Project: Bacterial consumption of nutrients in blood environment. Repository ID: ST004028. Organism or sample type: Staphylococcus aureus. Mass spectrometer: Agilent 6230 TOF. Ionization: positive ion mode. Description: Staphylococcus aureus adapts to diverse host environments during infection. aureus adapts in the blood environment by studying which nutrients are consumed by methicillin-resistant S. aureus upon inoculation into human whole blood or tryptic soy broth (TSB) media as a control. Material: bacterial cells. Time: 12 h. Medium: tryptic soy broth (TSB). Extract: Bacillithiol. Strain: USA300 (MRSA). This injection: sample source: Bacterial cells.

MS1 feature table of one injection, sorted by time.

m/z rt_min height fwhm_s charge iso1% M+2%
156.068 1.54 1.6e4 14 - - -
246.106 1.54 1.6e4 12 - - -
833.395 1.54 1.3e4 231 - - -
1041.445 1.54 1.1e4 284 - - -
167.097 1.54 7.8e3 17 - - -
210.174 1.56 4.4e4 4 - - -
106.047 1.56 4.1e4 8 - - -
84.044 1.56 4.1e4 5 - - -
406.336 1.56 2.8e4 8 - - -
113.035 1.56 2.5e4 4 - - -
325.133 1.56 2.0e4 6 - - -
379.199 1.56 1.9e4 92 - - -
245.190 1.56 1.8e4 4 - - -
621.427 1.56 1.7e4 7 - - -
483.174 1.56 1.7e4 5 - - -
565.369 1.56 1.7e4 38 - - -
688.523 1.56 1.5e4 5 - - -
436.231 1.56 1.3e4 13 - - -
368.159 1.56 1.1e4 4 - - -
437.294 1.56 1.0e4 7 - - -
779.495 1.56 8.1e3 106 - - -
291.104 1.57 5.1e4 4 - - -
269.111 1.57 4.9e4 17 - - -
208.064 1.57 4.3e4 5 - - -
728.481 1.57 4.1e4 4 - - -
135.105 1.57 3.5e4 6 - - -
128.107 1.57 3.2e4 18 - - -
242.121 1.57 3.1e4 5 - - -
140.076 1.57 2.8e4 9 - - -
435.207 1.57 2.7e4 70 - - -
616.468 1.57 2.5e4 8 - - -
823.310 1.57 2.3e4 101 1 47 -
537.396 1.57 2.3e4 8 - - -
181.145 1.57 2.0e4 11 - - -
244.127 1.57 1.8e4 6 - - -
462.219 1.57 1.7e4 40 - - -
551.360 1.57 1.7e4 104 - - -
258.120 1.57 1.5e4 4 - - -
587.553 1.57 1.5e4 14 - - -
279.156 1.57 1.4e4 5 - - -
469.204 1.57 1.4e4 5 - - -
228.197 1.57 1.4e4 5 - - -
278.128 1.57 1.1e4 8 - - -
726.461 1.57 1.1e4 5 - - -
497.274 1.57 1.0e4 66 - - -
430.170 1.57 9.1e3 6 - - -
434.257 1.57 9.0e3 4 - - -
478.214 1.57 9.0e3 10 - - -
719.421 1.59 3.4e4 4 - - -
296.139 1.59 3.1e4 7 - - -
442.336 1.59 2.7e4 4 - - -
276.150 1.59 2.6e4 9 - - -
679.456 1.59 2.4e4 6 - - -
674.507 1.59 2.2e4 5 - - -
400.181 1.59 1.9e4 6 - - -
561.236 1.59 1.9e4 50 - - -
451.310 1.59 1.6e4 13 - - -
473.113 1.59 1.4e4 16 - - -
389.140 1.59 1.2e4 6 - - -
483.262 1.59 1.1e4 11 - - -
437.223 1.59 1.0e4 8 - - -
195.123 1.59 1.0e4 6 - - -
681.483 1.59 8.6e3 173 - - -
518.219 1.61 4.0e4 4 1 44 -
352.160 1.61 3.7e4 6 - - -
144.102 1.61 2.6e4 5 - - -
203.109 1.61 2.1e4 7 - - -
453.214 1.61 2.0e4 13 - - -
832.526 1.61 1.4e4 4 - - -
159.111 1.61 1.1e4 5 - - -
238.159 1.61 1.1e4 4 - - -
479.288 1.61 9.1e3 35 - - -
691.391 1.62 4.7e4 5 1 36 -
281.118 1.62 4.4e4 9 1 22 -
200.097 1.62 3.9e4 10 - - -
164.094 1.62 3.5e4 10 - - -
298.136 1.62 3.2e4 5 - - -
159.081 1.62 2.3e4 5 - - -
676.212 1.62 2.1e4 10 - - -
471.114 1.62 2.0e4 17 - - -
341.160 1.62 1.9e4 8 - - -
355.134 1.62 1.6e4 7 - - -
138.055 1.62 1.6e4 4 - - -
91.075 1.62 1.3e4 6 - - -
173.128 1.62 1.2e4 5 - - -
416.053 1.62 9.4e3 17 - - -
87.056 1.64 4.3e4 7 - - -
121.117 1.64 4.0e4 10 - - -
677.374 1.64 3.6e4 6 1 35 -
90.055 1.64 3.1e4 10 - - -
291.198 1.64 2.9e4 9 1 25 -
654.233 1.64 2.4e4 11 1 38 -
278.218 1.64 2.4e4 245 - - -
405.094 1.64 2.3e4 5 - - -
178.114 1.64 1.8e4 8 - - -
92.070 1.64 1.5e4 9 - - -
303.130 1.64 1.4e4 11 - - -
399.232 1.64 1.4e4 6 - - -
376.195 1.64 1.2e4 13 - - -
497.218 1.64 1.1e4 62 - - -
465.252 1.64 9.9e3 6 - - -
405.250 1.64 9.4e3 7 - - -
179.164 1.64 9.1e3 13 - - -
275.124 1.64 9.0e3 4 - - -
542.256 1.64 8.8e3 223 - - -
341.273 1.64 8.7e3 6 - - -
665.432 1.66 2.2e4 13 - - -
517.253 1.66 2.1e4 20 - - -
660.489 1.66 1.7e4 6 - - -
127.049 1.66 1.7e4 4 - - -
221.132 1.66 1.6e4 5 - - -
169.069 1.66 1.5e4 78 - - -
167.129 1.66 1.4e4 5 - - -
98.060 1.66 1.3e4 9 - - -
235.142 1.66 1.3e4 8 - - -
921.446 1.66 1.1e4 202 - - -
294.117 1.66 1.1e4 5 - - -
553.218 1.66 8.8e3 4 - - -
274.143 1.66 8.4e3 5 - - -
136.129 1.66 7.7e3 20 - - -
309.116 1.67 5.0e4 5 - - -
129.103 1.67 4.6e4 14 - - -
358.239 1.67 4.3e4 7 - - -
317.275 1.67 3.8e4 6 - - -
88.040 1.67 3.7e4 12 - - -
329.154 1.67 3.0e4 4 - - -
130.088 1.67 2.5e4 27 - - -
479.148 1.67 2.3e4 4 - - -
165.115 1.67 1.8e4 18 - - -
359.234 1.67 1.2e4 9 - - -
901.450 1.67 1.2e4 4 - - -
649.345 1.69 4.1e4 6 1 35 -
160.099 1.69 4.0e4 8 - - -
234.103 1.69 3.5e4 8 - - -
245.085 1.69 1.9e4 7 - - -
399.243 1.69 1.6e4 5 - - -
877.420 1.69 1.4e4 204 - - -
135.110 1.69 1.4e4 10 - - -
339.212 1.69 1.1e4 73 - - -
129.060 1.69 1.0e4 10 - - -
377.329 1.69 9.5e3 11 - - -
128.072 1.69 9.2e3 4 - - -
581.303 1.69 8.7e3 9 - - -
151.130 1.69 8.7e3 15 - - -
175.101 1.71 3.1e4 13 - - -
554.212 1.71 3.0e4 5 - - -
163.130 1.71 2.2e4 10 - - -
145.124 1.71 1.2e4 4 - - -
464.355 1.71 1.1e4 7 - - -
644.388 1.71 1.1e4 5 - - -
796.545 1.71 9.3e3 4 - - -
660.315 1.71 8.5e3 11 - - -
127.112 1.71 7.5e3 4 - - -
155.120 1.72 3.8e4 6 - - -
144.135 1.72 1.6e4 13 - - -
246.098 1.72 1.4e4 5 - - -
173.136 1.72 1.1e4 5 - - -
182.132 1.72 1.1e4 10 - - -
170.155 1.72 1.1e4 50 - - -
263.108 1.72 9.9e3 10 - - -
199.090 1.72 9.6e3 4 - - -
93.090 1.72 8.7e3 9 - - -
509.462 1.72 8.7e3 34 - - -
259.191 1.72 7.6e3 9 - - -
71.050 1.72 6.9e3 7 - - -
217.195 1.72 6.9e3 6 - - -
103.127 1.72 6.3e3 9 - - -
115.090 1.74 3.5e4 7 - - -
157.100 1.74 3.5e4 6 - - -
245.141 1.74 3.1e4 6 - - -
387.195 1.74 2.9e4 7 - - -
601.230 1.74 2.2e4 11 1 34 -
439.111 1.74 2.2e4 8 - - -
158.113 1.74 2.1e4 9 - - -
76.040 1.74 1.5e4 6 - - -
342.341 1.74 1.4e4 28 - - -
310.202 1.74 1.0e4 11 - - -
460.297 1.74 9.5e3 51 - - -
403.210 1.74 6.6e3 6 - - -
625.347 1.74 6.3e3 193 - - -
502.266 1.74 6.3e3 25 - - -
552.351 1.76 1.1e4 7 - - -
325.231 1.76 8.4e3 164 - - -
397.215 1.76 8.1e3 14 - - -
709.487 1.76 7.5e3 5 - - -
461.091 1.76 6.8e3 7 - - -
524.375 1.76 6.2e3 9 - - -
151.045 1.77 4.6e4 6 - - -
377.243 1.77 3.4e4 6 - - -
544.231 1.77 1.4e4 6 - - -
299.130 1.77 1.3e4 10 - - -
308.131 1.77 1.2e4 7 - - -
705.272 1.77 1.1e4 234 - - -
191.159 1.77 9.1e3 4 - - -
704.512 1.77 8.1e3 6 - - -
645.265 1.79 2.2e4 6 1 37 -
235.150 1.79 1.2e4 86 - - -
615.265 1.79 7.4e3 4 - - -
585.273 1.81 2.5e4 238 - - -
560.215 1.81 1.5e4 6 - - -
